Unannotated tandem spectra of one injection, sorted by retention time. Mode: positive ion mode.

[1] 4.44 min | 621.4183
331.941 = 1 | 393.962 = 2 | 413.967 = 1 | 455.982 = 1 | 475.989 = 1
477.985 = 2 | 540.003 = 6 | 558.013 = 2 | 619.365 = 2 | 621.418 = 100

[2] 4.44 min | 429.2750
387.226 = 11 | 388.229 = 2 | 429.275 = 100

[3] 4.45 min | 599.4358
115.041 = 20 | 117.056 = 100 | 157.094 = 10 | 175.106 = 47 | 211.123 = 23
233.156 = 20 | 561.355 = 10 | 596.306 = 19 | 596.801 = 20 | 597.328 = 71

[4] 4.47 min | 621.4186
331.942 = 3 | 393.962 = 6 | 413.969 = 4 | 455.981 = 5 | 475.989 = 6
477.984 = 9 | 540.003 = 24 | 558.015 = 7 | 619.401 = 10 | 621.418 = 100

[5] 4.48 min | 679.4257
133.054 = 4 | 188.078 = 3 | 437.189 = 3 | 621.413 = 8 | 676.365 = 3
676.859 = 3 | 677.407 = 28 | 677.735 = 5 | 677.872 = 5 | 679.427 = 100

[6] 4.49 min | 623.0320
393.962 = 24 | 455.982 = 20 | 475.989 = 20 | 477.984 = 34 | 540.003 = 85
558.014 = 28 | 619.403 = 18 | 620.407 = 25 | 621.418 = 100 | 623.032 = 65

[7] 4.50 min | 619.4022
331.942 = 13 | 393.963 = 21 | 413.969 = 13 | 415.965 = 12 | 455.981 = 19
475.989 = 20 | 477.985 = 36 | 540.004 = 92 | 558.015 = 34 | 619.402 = 100

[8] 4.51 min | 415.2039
91.014 = 5 | 107.049 = 12 | 117.034 = 2 | 119.051 = 100 | 120.054 = 10
133.033 = 3 | 135.049 = 12

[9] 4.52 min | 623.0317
393.962 = 26 | 455.982 = 21 | 475.989 = 24 | 477.984 = 41 | 540.003 = 100
558.014 = 34 | 619.403 = 17 | 620.406 = 25 | 621.416 = 48 | 623.031 = 88

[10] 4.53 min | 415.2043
91.014 = 5 | 107.048 = 13 | 108.053 = 3 | 110.034 = 5 | 119.051 = 100
120.054 = 10 | 133.033 = 2 | 135.048 = 17 | 183.123 = 2 | 413.282 = 7

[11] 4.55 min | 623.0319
331.941 = 16 | 393.962 = 23 | 413.969 = 17 | 455.982 = 21 | 475.989 = 22
477.985 = 43 | 540.003 = 100 | 558.014 = 31 | 620.407 = 15 | 623.031 = 89

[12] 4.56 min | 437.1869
216.927 = 2 | 303.103 = 5 | 357.134 = 6 | 391.137 = 2 | 409.155 = 2
412.115 = 1 | 424.170 = 2 | 435.232 = 2 | 437.186 = 100

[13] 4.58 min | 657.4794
99.042 = 7 | 115.040 = 11 | 117.056 = 100 | 118.059 = 10 | 157.093 = 5
175.106 = 49 | 233.153 = 17 | 654.330 = 6 | 654.827 = 8 | 655.359 = 10

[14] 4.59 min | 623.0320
331.942 = 16 | 393.961 = 24 | 413.968 = 15 | 455.981 = 19 | 475.989 = 26
477.984 = 43 | 540.003 = 100 | 558.014 = 33 | 620.406 = 16 | 623.032 = 87

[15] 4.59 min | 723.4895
89.020 = 1 | 411.224 = 1 | 451.258 = 1 | 701.445 = 4 | 702.446 = 2
720.376 = 1 | 720.892 = 1 | 721.430 = 1 | 721.471 = 1 | 723.489 = 100

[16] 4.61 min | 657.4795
99.042 = 6 | 115.040 = 10 | 117.056 = 100 | 118.059 = 7 | 157.094 = 6
175.106 = 60 | 176.111 = 6 | 233.154 = 16 | 654.846 = 7 | 655.375 = 14

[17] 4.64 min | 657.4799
99.041 = 8 | 115.040 = 15 | 117.056 = 100 | 133.053 = 8 | 157.092 = 8
175.105 = 41 | 233.154 = 13 | 654.339 = 16 | 654.842 = 9 | 655.366 = 28

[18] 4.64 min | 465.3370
81.029 = 15 | 97.027 = 19 | 99.042 = 25 | 100.047 = 6 | 115.040 = 53
116.043 = 7 | 157.093 = 100 | 158.098 = 13 | 298.933 = 6 | 316.950 = 6

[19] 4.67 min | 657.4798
89.020 = 10 | 115.041 = 14 | 117.056 = 58 | 118.060 = 10 | 157.093 = 9
175.107 = 23 | 654.346 = 97 | 654.847 = 100 | 655.353 = 53 | 655.849 = 17

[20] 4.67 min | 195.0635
81.002 = 3 | 83.019 = 12 | 109.004 = 8 | 110.035 = 28 | 123.009 = 20
138.034 = 100 | 139.037 = 6 | 150.937 = 3 | 154.044 = 4 | 195.064 = 28

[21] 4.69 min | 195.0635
83.018 = 6 | 98.022 = 3 | 110.036 = 25 | 111.020 = 2 | 123.009 = 17
124.078 = 4 | 138.034 = 100 | 139.037 = 5 | 154.044 = 4 | 195.063 = 24

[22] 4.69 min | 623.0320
393.963 = 23 | 413.970 = 17 | 415.965 = 16 | 455.981 = 22 | 475.988 = 24
477.984 = 42 | 540.003 = 100 | 558.015 = 33 | 621.419 = 44 | 623.031 = 89

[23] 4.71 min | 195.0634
83.019 = 8 | 98.020 = 2 | 109.005 = 3 | 110.036 = 24 | 123.010 = 16
124.077 = 2 | 138.035 = 100 | 139.038 = 5 | 154.044 = 4 | 195.064 = 26

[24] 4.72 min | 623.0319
393.962 = 25 | 413.969 = 16 | 415.964 = 14 | 455.982 = 20 | 475.988 = 21
477.984 = 37 | 540.003 = 100 | 558.014 = 32 | 621.418 = 65 | 623.031 = 85

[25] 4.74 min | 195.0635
83.019 = 8 | 98.023 = 4 | 109.003 = 5 | 110.035 = 28 | 123.008 = 20
132.927 = 3 | 138.034 = 100 | 139.038 = 4 | 154.044 = 6 | 195.063 = 25

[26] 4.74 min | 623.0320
331.941 = 14 | 393.962 = 22 | 415.965 = 14 | 455.981 = 20 | 475.988 = 21
477.983 = 40 | 540.003 = 100 | 558.014 = 31 | 621.418 = 67 | 623.032 = 81

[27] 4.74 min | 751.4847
133.054 = 1 | 679.464 = 9 | 680.463 = 4 | 681.472 = 1 | 749.401 = 2
749.461 = 1 | 749.904 = 2 | 751.484 = 100

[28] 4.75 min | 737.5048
735.413 = 2 | 735.910 = 2 | 737.504 = 100

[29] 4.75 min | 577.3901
133.055 = 1 | 144.047 = 1 | 371.154 = 1 | 534.335 = 2 | 534.838 = 1
574.327 = 2 | 574.829 = 2 | 575.337 = 1 | 575.373 = 2 | 577.390 = 100

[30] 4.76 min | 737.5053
735.413 = 1 | 735.914 = 1 | 737.505 = 100

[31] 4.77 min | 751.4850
131.038 = 1 | 679.461 = 10 | 680.465 = 4 | 681.468 = 1 | 749.403 = 2
749.464 = 1 | 749.904 = 2 | 751.485 = 100

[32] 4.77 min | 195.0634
83.019 = 9 | 98.021 = 4 | 109.002 = 3 | 110.035 = 32 | 123.009 = 14
124.078 = 4 | 138.035 = 100 | 139.038 = 5 | 154.044 = 4 | 195.064 = 30

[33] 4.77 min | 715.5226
115.040 = 12 | 117.056 = 100 | 118.060 = 8 | 175.107 = 46 | 176.110 = 7
233.153 = 15 | 371.155 = 7 | 712.379 = 6 | 713.397 = 31 | 713.899 = 17

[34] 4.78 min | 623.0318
393.963 = 22 | 413.967 = 14 | 415.965 = 13 | 455.981 = 19 | 475.989 = 23
477.984 = 29 | 540.003 = 100 | 558.015 = 35 | 621.417 = 35 | 623.032 = 88

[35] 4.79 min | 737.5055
737.505 = 100

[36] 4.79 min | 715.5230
99.042 = 8 | 115.040 = 11 | 117.056 = 100 | 118.059 = 8 | 157.094 = 7
175.107 = 49 | 233.154 = 20 | 712.375 = 7 | 712.873 = 7 | 713.394 = 14

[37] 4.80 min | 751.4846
89.020 = 1 | 133.054 = 1 | 679.460 = 13 | 680.465 = 5 | 681.464 = 1
748.405 = 1 | 749.409 = 6 | 749.469 = 1 | 749.906 = 5 | 751.485 = 100

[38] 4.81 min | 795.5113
737.502 = 10 | 738.510 = 5 | 739.507 = 1 | 792.420 = 1 | 792.933 = 1
793.432 = 4 | 793.498 = 1 | 793.936 = 2 | 795.511 = 100

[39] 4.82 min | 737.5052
735.452 = 1 | 737.505 = 100

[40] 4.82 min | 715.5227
99.042 = 8 | 115.040 = 13 | 117.056 = 100 | 118.059 = 9 | 157.094 = 10
175.106 = 46 | 176.110 = 7 | 233.154 = 13 | 371.152 = 7 | 713.408 = 18

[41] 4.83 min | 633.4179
117.055 = 1 | 133.054 = 1 | 591.367 = 1 | 592.364 = 1 | 630.388 = 1
630.890 = 1 | 631.407 = 1 | 633.418 = 100

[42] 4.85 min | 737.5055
735.455 = 1 | 737.505 = 100

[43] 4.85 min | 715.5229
99.043 = 16 | 115.040 = 15 | 117.056 = 100 | 118.059 = 9 | 157.093 = 12
175.106 = 63 | 233.155 = 20 | 712.392 = 20 | 712.875 = 14 | 713.405 = 43

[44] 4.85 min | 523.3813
81.028 = 7 | 97.026 = 11 | 99.042 = 29 | 115.040 = 41 | 117.057 = 11
157.093 = 100 | 158.097 = 6 | 357.137 = 12 | 371.151 = 22 | 520.257 = 7

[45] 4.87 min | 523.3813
81.027 = 8 | 97.026 = 13 | 99.043 = 37 | 115.040 = 50 | 117.056 = 18
157.093 = 100 | 158.098 = 12 | 357.136 = 10 | 371.154 = 15 | 520.262 = 10

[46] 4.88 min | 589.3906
295.134 = 1 | 547.347 = 3 | 548.347 = 1 | 556.350 = 1 | 556.845 = 1
567.347 = 3 | 568.348 = 1 | 585.872 = 1 | 586.370 = 2 | 589.391 = 100

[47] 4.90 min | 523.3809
81.028 = 13 | 97.027 = 11 | 99.042 = 34 | 115.040 = 60 | 117.056 = 11
157.093 = 100 | 158.098 = 10 | 371.151 = 17 | 520.262 = 11 | 520.331 = 35

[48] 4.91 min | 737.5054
734.401 = 7 | 734.903 = 7 | 735.489 = 100 | 737.504 = 84

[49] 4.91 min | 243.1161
70.021 = 5 | 98.022 = 6 | 98.937 = 100 | 116.951 = 54 | 120.045 = 17
124.052 = 10 | 134.964 = 28 | 152.975 = 5 | 154.041 = 9 | 243.119 = 7

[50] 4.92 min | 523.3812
99.042 = 44 | 115.041 = 45 | 117.056 = 23 | 157.093 = 82 | 371.154 = 30
490.304 = 13 | 519.833 = 33 | 520.259 = 23 | 520.333 = 100 | 520.829 = 34

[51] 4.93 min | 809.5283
737.506 = 6 | 738.510 = 3 | 806.495 = 1 | 807.440 = 1 | 807.517 = 1
807.955 = 1 | 809.528 = 100

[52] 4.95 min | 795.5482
795.548 = 100

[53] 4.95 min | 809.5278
737.506 = 7 | 738.508 = 3 | 739.513 = 1 | 807.442 = 2 | 807.507 = 1
807.948 = 1 | 809.527 = 100

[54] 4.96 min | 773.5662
99.043 = 6 | 115.040 = 8 | 117.056 = 100 | 118.059 = 6 | 157.093 = 7
175.106 = 61 | 176.111 = 8 | 233.155 = 17 | 771.449 = 7 | 771.939 = 7

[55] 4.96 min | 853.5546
117.020 = 1 | 795.548 = 6 | 796.552 = 2 | 851.475 = 1 | 851.560 = 1
851.967 = 1 | 853.554 = 100

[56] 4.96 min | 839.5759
817.530 = 5 | 818.537 = 3 | 837.525 = 4 | 837.980 = 2 | 839.575 = 100

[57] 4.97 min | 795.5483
795.548 = 100

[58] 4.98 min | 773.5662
99.042 = 8 | 115.040 = 16 | 117.056 = 100 | 118.059 = 6 | 157.093 = 6
175.106 = 55 | 176.109 = 7 | 233.154 = 21 | 771.449 = 9 | 771.943 = 6

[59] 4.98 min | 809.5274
131.036 = 1 | 737.505 = 6 | 738.512 = 3 | 739.508 = 1 | 806.458 = 1
807.441 = 2 | 807.517 = 4 | 807.940 = 2 | 809.528 = 100

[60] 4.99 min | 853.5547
795.547 = 14 | 796.551 = 7 | 797.552 = 2 | 850.554 = 1 | 851.469 = 2
851.554 = 1 | 851.973 = 2 | 853.555 = 100

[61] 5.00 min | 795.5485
793.494 = 1 | 795.548 = 100

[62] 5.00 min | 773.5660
99.042 = 8 | 115.040 = 19 | 117.056 = 100 | 118.059 = 8 | 157.094 = 10
175.106 = 57 | 176.110 = 6 | 233.154 = 16 | 771.443 = 34 | 771.941 = 18

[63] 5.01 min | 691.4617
133.053 = 1 | 649.410 = 1 | 651.411 = 1 | 651.918 = 1 | 687.924 = 1
688.425 = 1 | 689.370 = 1 | 689.448 = 1 | 689.866 = 1 | 691.462 = 100

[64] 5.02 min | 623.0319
331.940 = 14 | 393.962 = 24 | 413.969 = 15 | 455.983 = 20 | 475.988 = 23
477.985 = 38 | 540.003 = 100 | 558.014 = 31 | 621.416 = 43 | 623.031 = 80

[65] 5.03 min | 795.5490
793.498 = 1 | 795.548 = 100

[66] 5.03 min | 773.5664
99.043 = 13 | 115.040 = 20 | 117.056 = 100 | 118.058 = 10 | 175.106 = 63
233.155 = 14 | 770.424 = 11 | 770.912 = 13 | 771.446 = 36 | 771.944 = 25

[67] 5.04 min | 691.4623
651.914 = 1 | 658.413 = 1 | 658.918 = 1 | 687.928 = 2 | 688.432 = 2
688.928 = 1 | 689.367 = 2 | 689.437 = 1 | 689.871 = 1 | 691.462 = 100

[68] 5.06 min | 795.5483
792.935 = 1 | 793.529 = 8 | 795.547 = 100

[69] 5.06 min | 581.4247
97.026 = 10 | 99.042 = 34 | 115.040 = 43 | 117.056 = 15 | 157.093 = 100
175.105 = 6 | 541.342 = 13 | 541.845 = 8 | 578.390 = 21 | 579.397 = 7

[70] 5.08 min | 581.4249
81.029 = 10 | 97.027 = 7 | 99.043 = 33 | 115.041 = 32 | 117.056 = 12
157.094 = 100 | 158.097 = 11 | 541.342 = 10 | 578.365 = 13 | 579.399 = 6

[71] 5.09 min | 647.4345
353.179 = 1 | 605.383 = 1 | 607.384 = 1 | 614.388 = 1 | 625.392 = 6
626.398 = 2 | 643.897 = 2 | 644.400 = 2 | 644.894 = 1 | 647.435 = 100

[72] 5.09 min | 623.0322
393.961 = 22 | 413.968 = 17 | 415.962 = 14 | 455.981 = 21 | 475.989 = 22
477.985 = 38 | 540.003 = 100 | 558.015 = 33 | 621.385 = 15 | 623.031 = 95

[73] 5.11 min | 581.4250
89.020 = 8 | 99.042 = 38 | 115.040 = 39 | 117.055 = 10 | 157.093 = 100
158.097 = 17 | 541.340 = 23 | 541.844 = 10 | 577.868 = 10 | 578.371 = 17

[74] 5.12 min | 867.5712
795.550 = 4 | 796.548 = 2 | 865.556 = 1 | 866.000 = 1 | 867.570 = 100

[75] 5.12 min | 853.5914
853.591 = 100

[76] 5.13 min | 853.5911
853.591 = 100

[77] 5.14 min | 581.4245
89.020 = 18 | 99.042 = 47 | 115.039 = 67 | 117.056 = 22 | 157.094 = 100
540.334 = 45 | 540.838 = 21 | 541.340 = 71 | 577.862 = 25 | 578.374 = 52

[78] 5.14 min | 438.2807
435.268 = 1 | 435.773 = 1 | 438.281 = 100

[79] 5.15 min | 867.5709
131.038 = 1 | 133.053 = 1 | 795.549 = 5 | 796.553 = 2 | 797.555 = 1
864.054 = 1 | 865.485 = 2 | 865.550 = 2 | 865.988 = 1 | 867.571 = 100

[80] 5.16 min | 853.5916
851.539 = 1 | 853.591 = 100

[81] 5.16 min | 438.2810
435.270 = 1 | 435.774 = 1 | 438.281 = 100

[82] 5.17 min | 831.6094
99.042 = 10 | 115.040 = 15 | 117.056 = 100 | 118.059 = 10 | 157.093 = 8
175.106 = 71 | 176.110 = 10 | 233.154 = 22 | 291.199 = 5 | 829.492 = 11

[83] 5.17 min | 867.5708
131.039 = 1 | 785.466 = 1 | 795.551 = 4 | 796.548 = 2 | 863.540 = 1
864.565 = 2 | 865.494 = 4 | 865.554 = 18 | 865.992 = 3 | 867.571 = 100

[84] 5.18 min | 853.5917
851.541 = 1 | 853.591 = 100

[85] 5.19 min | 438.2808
435.773 = 1 | 438.281 = 100

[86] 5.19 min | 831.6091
99.042 = 14 | 115.040 = 11 | 117.056 = 100 | 118.059 = 7 | 157.093 = 12
175.106 = 64 | 176.111 = 5 | 233.154 = 22 | 291.201 = 7 | 829.492 = 22

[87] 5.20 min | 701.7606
133.054 = 9 | 144.046 = 4 | 166.063 = 4 | 177.086 = 7 | 665.426 = 4
672.072 = 18 | 672.407 = 18 | 672.740 = 12 | 673.074 = 5 | 701.759 = 100

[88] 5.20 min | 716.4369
89.020 = 6 | 133.054 = 13 | 144.046 = 7 | 177.087 = 6 | 672.076 = 6
686.749 = 20 | 687.083 = 18 | 687.417 = 12 | 687.748 = 6 | 716.435 = 100

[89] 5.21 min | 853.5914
851.548 = 1 | 853.591 = 100

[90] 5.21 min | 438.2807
435.273 = 1 | 435.769 = 1 | 438.280 = 100

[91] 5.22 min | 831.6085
99.043 = 10 | 115.040 = 18 | 117.056 = 100 | 133.054 = 8 | 157.094 = 13
175.106 = 66 | 233.154 = 19 | 749.506 = 8 | 829.485 = 54 | 829.983 = 29

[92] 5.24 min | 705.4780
683.432 = 2 | 687.082 = 1 | 701.760 = 2 | 701.939 = 3 | 702.093 = 3
702.436 = 4 | 702.941 = 1 | 703.390 = 1 | 703.884 = 1 | 705.477 = 100

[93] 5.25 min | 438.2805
133.055 = 1 | 249.084 = 1 | 379.189 = 1 | 435.271 = 1 | 435.773 = 1
438.281 = 100

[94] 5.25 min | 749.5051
133.054 = 2 | 709.450 = 2 | 709.951 = 2 | 745.968 = 5 | 746.115 = 2
746.466 = 5 | 747.413 = 3 | 747.484 = 2 | 747.916 = 3 | 749.505 = 100

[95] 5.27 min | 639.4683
99.042 = 36 | 115.041 = 37 | 117.056 = 14 | 157.093 = 100 | 158.097 = 9
613.377 = 9 | 635.898 = 29 | 636.404 = 49 | 636.903 = 23 | 637.408 = 11

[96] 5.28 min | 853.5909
850.474 = 2 | 850.976 = 3 | 851.496 = 4 | 851.574 = 71 | 851.990 = 4
853.589 = 100

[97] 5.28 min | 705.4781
133.053 = 2 | 665.429 = 2 | 683.432 = 7 | 684.435 = 2 | 701.943 = 5
702.443 = 4 | 702.945 = 1 | 703.389 = 2 | 703.882 = 2 | 705.478 = 100

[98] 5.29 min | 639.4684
99.042 = 40 | 115.040 = 40 | 117.056 = 15 | 133.053 = 12 | 157.093 = 100
158.097 = 12 | 613.381 = 12 | 635.902 = 39 | 636.401 = 51 | 636.906 = 20

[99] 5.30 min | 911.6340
909.580 = 1 | 911.634 = 100

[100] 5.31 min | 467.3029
467.302 = 100

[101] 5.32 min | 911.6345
911.634 = 100

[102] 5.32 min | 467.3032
466.276 = 1 | 467.303 = 100

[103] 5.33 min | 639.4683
89.019 = 21 | 99.042 = 40 | 115.040 = 40 | 117.056 = 20 | 133.054 = 22
157.093 = 100 | 599.382 = 17 | 635.901 = 65 | 636.401 = 96 | 636.907 = 27

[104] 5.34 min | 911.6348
909.582 = 1 | 911.634 = 100

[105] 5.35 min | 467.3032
466.277 = 1 | 467.303 = 100

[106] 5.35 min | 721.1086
89.019 = 4 | 133.054 = 9 | 166.062 = 5 | 177.086 = 5 | 691.420 = 13
691.756 = 14 | 692.089 = 10 | 717.464 = 4 | 719.494 = 8 | 721.107 = 100

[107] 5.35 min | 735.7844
133.054 = 10 | 177.086 = 8 | 691.421 = 8 | 691.754 = 8 | 706.097 = 22
706.431 = 25 | 706.764 = 14 | 733.419 = 16 | 733.917 = 12 | 735.782 = 100

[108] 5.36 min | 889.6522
99.043 = 13 | 115.039 = 18 | 117.056 = 100 | 118.060 = 11 | 157.093 = 17
175.106 = 64 | 176.111 = 8 | 233.154 = 29 | 807.548 = 7 | 887.537 = 28

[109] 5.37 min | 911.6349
909.588 = 1 | 911.634 = 100

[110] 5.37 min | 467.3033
466.283 = 1 | 467.303 = 100

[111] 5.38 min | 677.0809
89.020 = 5 | 133.053 = 9 | 144.046 = 4 | 166.063 = 5 | 177.086 = 5
647.393 = 16 | 647.726 = 17 | 648.063 = 9 | 648.396 = 4 | 677.079 = 100

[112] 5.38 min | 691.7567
133.054 = 9 | 177.086 = 6 | 647.391 = 8 | 647.730 = 6 | 662.070 = 23
662.403 = 21 | 662.739 = 12 | 689.388 = 11 | 689.890 = 8 | 691.755 = 100

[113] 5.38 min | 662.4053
89.020 = 4 | 133.054 = 9 | 166.062 = 4 | 177.086 = 5 | 632.716 = 15
633.053 = 12 | 633.388 = 9 | 659.435 = 30 | 660.437 = 11 | 662.404 = 100

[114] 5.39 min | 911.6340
909.613 = 2 | 911.634 = 100

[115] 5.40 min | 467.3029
466.293 = 2 | 466.792 = 1 | 467.303 = 100

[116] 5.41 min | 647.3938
133.054 = 11 | 144.046 = 6 | 177.085 = 6 | 618.041 = 12 | 618.376 = 9
618.713 = 6 | 643.911 = 7 | 645.364 = 8 | 645.862 = 5 | 647.394 = 100

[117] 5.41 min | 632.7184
89.019 = 5 | 133.054 = 9 | 177.086 = 6 | 603.365 = 10 | 603.700 = 9
604.034 = 5 | 628.909 = 5 | 629.410 = 20 | 629.912 = 7 | 632.717 = 100

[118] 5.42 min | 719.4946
677.445 = 1 | 716.461 = 1 | 716.964 = 1 | 717.466 = 1 | 719.494 = 100

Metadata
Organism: Paenibacillus
Instrument: impact HD
Material: bacterial culture extract
Medium: BHI
Time: 96 h
Title: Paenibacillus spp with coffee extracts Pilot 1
